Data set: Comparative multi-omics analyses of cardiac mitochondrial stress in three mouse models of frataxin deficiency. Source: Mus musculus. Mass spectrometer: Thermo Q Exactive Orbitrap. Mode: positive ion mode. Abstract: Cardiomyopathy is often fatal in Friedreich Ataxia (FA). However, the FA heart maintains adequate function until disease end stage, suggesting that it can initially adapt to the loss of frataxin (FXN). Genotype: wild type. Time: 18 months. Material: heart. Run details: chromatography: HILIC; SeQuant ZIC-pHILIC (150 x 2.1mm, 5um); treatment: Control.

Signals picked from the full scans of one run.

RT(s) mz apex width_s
606 91.052 9.6e4 7
606 247.128 7.3e4 9
606 127.086 7.1e4 16
606 125.107 5.8e4 14
608 157.074 3.9e5 11
608 132.092 1.5e5 6
608 90.058 1.4e5 5
608 301.055 9.4e4 6
608 199.180 8.7e4 23
608 377.091 8.6e4 5
608 248.169 8.3e4 6
608 124.039 6.7e4 15
608 245.082 6.6e4 5
608 126.103 6.4e4 12
609 169.986 3.3e5 6
609 112.087 3.2e5 17
609 246.181 2.3e5 11
609 263.126 2.3e5 9
609 105.042 1.8e5 17
609 85.028 1.5e5 10
609 113.071 8.4e4 24
609 203.114 7.8e4 9
609 211.012 7.3e4 6
609 208.075 7.0e4 11
609 404.087 7.0e4 5
609 316.982 6.2e4 5
609 367.164 5.9e4 6
609 183.061 4.9e4 7
609 85.026 3.1e4 10
609 203.055 2.5e4 6
610 420.014 1.2e5 6
610 269.039 1.2e5 9
610 138.066 1.0e5 22
610 400.028 6.2e4 14
610 382.038 6.1e4 6
610 295.000 5.8e4 5
610 222.055 5.0e4 12
610 355.110 4.8e4 5
610 144.065 4.1e4 7
610 168.032 3.7e4 8
